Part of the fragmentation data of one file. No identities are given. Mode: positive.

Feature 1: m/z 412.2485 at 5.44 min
+++ > 33 %: 412.2495

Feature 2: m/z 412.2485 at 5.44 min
+++ > 33 %: 412.2485
++ 8–33 %: 394.2372

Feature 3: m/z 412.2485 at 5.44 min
+++ > 33 %: 412.2484
++ 8–33 %: 394.2365

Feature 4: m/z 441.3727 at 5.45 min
+++ > 33 %: 423.3604, 441.3723

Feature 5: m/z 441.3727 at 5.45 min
+++ > 33 %: 441.3713

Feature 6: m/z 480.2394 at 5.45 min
+++ > 33 %: 441.3727, 442.3759, 480.2396
++ 8–33 %: 461.7458, 462.2471
+ ≤ 8 %: 443.3784

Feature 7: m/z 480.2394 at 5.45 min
+++ > 33 %: 158.9965

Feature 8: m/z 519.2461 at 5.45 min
+++ > 33 %: 92.0283, 158.9966, 219.0178

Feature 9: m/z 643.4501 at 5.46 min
+++ > 33 %: 441.3727, 442.3759, 621.4361, 643.4501
++ 8–33 %: 461.7458, 462.2471, 603.4256, 604.4284, 622.4395
+ ≤ 8 %: 443.3784, 623.4434

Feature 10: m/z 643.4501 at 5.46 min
+++ > 33 %: 100.0507, 643.4489

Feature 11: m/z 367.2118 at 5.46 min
+++ > 33 %: 367.2119
+ ≤ 8 %: 264.6233

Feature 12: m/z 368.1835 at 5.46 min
+++ > 33 %: 368.1833
++ 8–33 %: 92.0288

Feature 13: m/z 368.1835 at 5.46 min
+++ > 33 %: 368.1855

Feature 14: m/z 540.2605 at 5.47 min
+++ > 33 %: 540.2605

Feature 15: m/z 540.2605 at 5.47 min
+++ > 33 %: 92.0251, 92.0306

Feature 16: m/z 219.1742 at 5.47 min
+++ > 33 %: 159.0064
++ 8–33 %: 61.0112, 133.9591, 134.9559, 150.9506, 152.9664, 196.9559
+ ≤ 8 %: 79.0213, 151.9697, 168.9612, 178.9453, 195.9594, 200.9991, 219.1734

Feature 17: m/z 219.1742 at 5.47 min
+++ > 33 %: 159.0068
++ 8–33 %: 61.0114, 133.9591, 134.9564, 150.9513, 152.9668, 196.9567, 200.9995
+ ≤ 8 %: 151.9697, 168.9615, 178.9462, 182.0222, 195.9604, 219.1747

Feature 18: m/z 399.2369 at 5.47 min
+++ > 33 %: 399.2368

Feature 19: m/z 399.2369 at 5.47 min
+++ > 33 %: 85.0651, 219.1736

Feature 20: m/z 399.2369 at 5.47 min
+++ > 33 %: 85.0653, 219.1749

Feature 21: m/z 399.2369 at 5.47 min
+++ > 33 %: 85.0650, 92.0258, 219.1738

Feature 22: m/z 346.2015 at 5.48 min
+++ > 33 %: 346.2015
++ 8–33 %: 307.1892

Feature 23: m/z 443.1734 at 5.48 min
+++ > 33 %: 443.1732
++ 8–33 %: 439.1775

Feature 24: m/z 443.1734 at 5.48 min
+++ > 33 %: 79.0216
++ 8–33 %: 365.1596
+ ≤ 8 %: 92.0272, 153.0546, 167.1065, 273.1500, 319.1518

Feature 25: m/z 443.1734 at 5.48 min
+++ > 33 %: 79.0219
++ 8–33 %: 165.0916, 365.1614

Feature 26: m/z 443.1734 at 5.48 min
+++ > 33 %: 79.0218
++ 8–33 %: 92.0288, 365.1602

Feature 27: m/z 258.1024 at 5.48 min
+++ > 33 %: 258.1024

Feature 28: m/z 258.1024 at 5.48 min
+++ > 33 %: 79.0215, 150.9509, 197.9574, 197.9739

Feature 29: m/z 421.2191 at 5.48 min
+++ > 33 %: 258.1024, 416.2636, 421.2191

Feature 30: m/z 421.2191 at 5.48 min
+++ > 33 %: 421.2178

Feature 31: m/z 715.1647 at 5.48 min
+++ > 33 %: 553.1100

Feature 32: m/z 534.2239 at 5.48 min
+++ > 33 %: 469.3306, 487.3410
++ 8–33 %: 423.3251, 441.3357, 456.2089, 458.2295, 470.3337, 476.7231, 477.2243, 478.7441, 488.3443
+ ≤ 8 %: 424.3283, 484.7094, 534.2239

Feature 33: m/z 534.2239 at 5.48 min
+++ > 33 %: 176.9890, 194.9995, 237.0097, 456.2094, 495.2157
++ 8–33 %: 85.0288, 98.9754, 116.9854, 203.1789, 233.1530, 255.0029, 377.3176, 456.7118, 495.7163

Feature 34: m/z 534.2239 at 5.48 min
+++ > 33 %: 85.0287, 92.0280, 176.9892, 194.9996, 237.0102, 456.2096, 495.2164
++ 8–33 %: 456.7114

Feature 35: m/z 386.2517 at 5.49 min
+++ > 33 %: 385.2475
++ 8–33 %: 386.2509

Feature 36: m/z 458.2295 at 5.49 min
+++ > 33 %: 456.2089, 458.2295
++ 8–33 %: 309.1173, 455.1753
+ ≤ 8 %: 310.1211, 456.1781

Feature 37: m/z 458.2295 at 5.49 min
+++ > 33 %: 98.9753, 116.9858, 158.9963, 177.0067, 219.0171, 437.7160
++ 8–33 %: 134.9963, 233.1535, 417.2029, 423.3237, 438.2154

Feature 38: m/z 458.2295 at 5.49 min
+++ > 33 %: 98.9754, 116.9855, 158.9963, 177.0069, 219.0178
++ 8–33 %: 437.7144

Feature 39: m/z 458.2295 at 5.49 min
+++ > 33 %: 98.9754, 116.9859, 158.9964, 177.0071, 219.0177, 437.7135
++ 8–33 %: 203.1798, 438.2175

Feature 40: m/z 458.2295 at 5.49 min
+++ > 33 %: 98.9757, 116.9854, 158.9961, 177.0065, 219.0171, 394.2004, 437.7161

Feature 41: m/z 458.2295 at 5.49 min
+++ > 33 %: 92.0307, 158.9960

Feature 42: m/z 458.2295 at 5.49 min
+++ > 33 %: 92.0251, 92.0316

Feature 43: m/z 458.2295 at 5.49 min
+++ > 33 %: 92.0251, 177.0072, 437.7153

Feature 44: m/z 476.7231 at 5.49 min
+++ > 33 %: 92.0281, 176.9894, 194.9997, 237.0103, 456.2108, 456.7122
++ 8–33 %: 71.0497, 85.0287, 98.9757, 116.9859, 203.1797, 233.1541

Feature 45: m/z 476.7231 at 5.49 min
+++ > 33 %: 92.0287, 176.9895, 195.0005, 237.0101, 456.2087
++ 8–33 %: 98.9754, 456.7126

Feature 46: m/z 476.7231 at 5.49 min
+++ > 33 %: 176.9890, 194.9993, 237.0103, 456.2090

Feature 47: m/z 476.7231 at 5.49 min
+++ > 33 %: 92.0254, 176.9899, 195.0004, 456.7110

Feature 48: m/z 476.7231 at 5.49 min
+++ > 33 %: 176.9889, 194.9991, 237.0095, 456.2086

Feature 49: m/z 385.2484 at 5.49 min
+++ > 33 %: 385.2487

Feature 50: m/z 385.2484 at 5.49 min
+++ > 33 %: 123.0553, 385.2495

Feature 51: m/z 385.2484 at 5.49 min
+++ > 33 %: 123.0553, 385.2524
++ 8–33 %: 92.0308, 124.0391

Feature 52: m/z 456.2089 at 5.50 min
+++ > 33 %: 423.3251, 441.3357, 456.2089
++ 8–33 %: 424.3283, 437.7150, 442.3384
+ ≤ 8 %: 293.1225, 425.3345, 438.7186, 443.3431, 451.3200

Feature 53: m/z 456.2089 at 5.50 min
+++ > 33 %: 85.0287, 176.9892, 194.9993

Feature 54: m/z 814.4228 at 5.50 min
+++ > 33 %: 129.0538, 424.3305, 469.3312, 470.3336, 471.3379, 499.3105, 814.4221
++ 8–33 %: 135.1161, 145.0489, 189.1633, 233.1538, 481.3007, 517.3206, 525.2885

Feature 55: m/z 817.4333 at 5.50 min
+++ > 33 %: 817.4344
++ 8–33 %: 773.4346

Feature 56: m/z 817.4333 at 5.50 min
+++ > 33 %: 92.0292, 817.4278

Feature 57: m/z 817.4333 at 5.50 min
+++ > 33 %: 92.0288, 817.4245

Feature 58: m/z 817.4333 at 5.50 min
+++ > 33 %: 817.4377

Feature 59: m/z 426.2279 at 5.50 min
+++ > 33 %: 315.1592, 353.1958, 365.1592, 416.2278, 426.2279
++ 8–33 %: 311.1636, 316.1632, 339.0934, 350.1957, 354.1992, 361.1644, 366.1627, 417.2313
+ ≤ 8 %: 319.1531

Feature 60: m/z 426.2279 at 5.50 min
+++ > 33 %: 380.2207, 426.2269

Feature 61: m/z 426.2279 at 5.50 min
+++ > 33 %: 380.2215, 426.2269
++ 8–33 %: 79.0215

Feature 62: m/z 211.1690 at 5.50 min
+++ > 33 %: 193.1585, 211.1690

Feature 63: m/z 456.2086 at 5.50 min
+++ > 33 %: 203.9998, 219.9722, 240.9871, 301.9570, 423.3250, 424.3283, 441.3356, 456.2082
++ 8–33 %: 223.9432, 236.9748, 256.9594, 264.9697, 273.9622, 319.0010

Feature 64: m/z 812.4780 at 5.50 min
+++ > 33 %: 469.3311

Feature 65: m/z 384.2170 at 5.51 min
+++ > 33 %: 384.2171

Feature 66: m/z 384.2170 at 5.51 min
+++ > 33 %: 124.0393, 384.2172
++ 8–33 %: 92.0282

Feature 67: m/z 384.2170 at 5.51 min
+++ > 33 %: 124.0391, 384.2158

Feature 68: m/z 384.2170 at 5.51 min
+++ > 33 %: 92.0268, 124.0390, 384.2165

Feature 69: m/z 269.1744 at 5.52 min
+++ > 33 %: 269.1744

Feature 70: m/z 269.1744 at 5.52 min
+++ > 33 %: 79.0217, 92.0267, 269.1750

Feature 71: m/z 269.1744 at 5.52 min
+++ > 33 %: 79.0217, 81.0704, 269.1748

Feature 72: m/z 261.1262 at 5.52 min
+++ > 33 %: 261.1270

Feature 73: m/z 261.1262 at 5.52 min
+++ > 33 %: 134.9558, 150.9509, 152.9664, 178.9452, 192.9617, 196.9562
++ 8–33 %: 168.9612, 193.9695, 219.9728, 222.1187, 237.9597
+ ≤ 8 %: 61.0112, 79.0215, 92.0305

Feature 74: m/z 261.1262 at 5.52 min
+++ > 33 %: 134.9563, 150.9510, 152.9669, 178.9460, 192.9625, 196.9565
++ 8–33 %: 79.0216, 168.9614, 193.9707, 219.9726, 237.9601

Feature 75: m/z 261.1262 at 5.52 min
+++ > 33 %: 134.9564, 150.9514, 152.9669, 178.9465, 192.9626, 196.9571
++ 8–33 %: 168.9623, 193.9704, 219.9736, 222.1204, 237.9597
+ ≤ 8 %: 84.9603

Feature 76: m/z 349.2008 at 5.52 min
+++ > 33 %: 349.2016

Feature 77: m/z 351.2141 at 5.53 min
+++ > 33 %: 79.0217, 273.9256, 291.9374, 351.2138

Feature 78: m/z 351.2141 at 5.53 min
+++ > 33 %: 79.0215, 273.9256, 351.2142
++ 8–33 %: 246.9385, 291.9370, 323.9450

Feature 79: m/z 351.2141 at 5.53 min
+++ > 33 %: 79.0216, 92.0273, 273.9258, 351.2126

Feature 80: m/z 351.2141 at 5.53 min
+++ > 33 %: 79.0215, 273.9254, 351.2136

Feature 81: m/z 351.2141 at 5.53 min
+++ > 33 %: 79.0218, 273.9263, 291.9367, 351.2136

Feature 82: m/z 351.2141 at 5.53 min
+++ > 33 %: 273.9258, 291.9365, 351.2129

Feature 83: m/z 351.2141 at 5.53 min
+++ > 33 %: 273.9256, 351.2148
++ 8–33 %: 92.0276

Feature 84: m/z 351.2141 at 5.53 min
+++ > 33 %: 351.2148
++ 8–33 %: 79.0217, 273.9264, 323.9452

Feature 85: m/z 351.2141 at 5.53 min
+++ > 33 %: 79.0215, 92.0266, 273.9253, 351.2139

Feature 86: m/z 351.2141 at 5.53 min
+++ > 33 %: 92.0276, 273.9259, 351.2148
++ 8–33 %: 323.9471

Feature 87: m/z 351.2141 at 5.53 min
+++ > 33 %: 79.0218, 273.9272, 351.2165

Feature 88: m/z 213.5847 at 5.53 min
+++ > 33 %: 213.5847

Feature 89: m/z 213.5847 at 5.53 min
+++ > 33 %: 79.0217, 84.9602, 92.0278, 95.0495, 128.9509, 141.0005, 146.9614, 151.9592, 158.0277, 172.9772
++ 8–33 %: 55.9351, 62.0191, 90.9480, 202.0768

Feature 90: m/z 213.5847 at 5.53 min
+++ > 33 %: 79.0216, 84.9599, 95.0494, 128.9506, 141.0009, 146.9614, 150.0143, 151.9590, 158.0271, 172.9771, 180.9839
++ 8–33 %: 62.0190, 92.0260

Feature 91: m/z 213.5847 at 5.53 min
+++ > 33 %: 79.0215, 81.0702, 84.9598, 95.0492, 128.9505, 141.0000, 146.9613, 151.9583, 158.0271, 172.9770
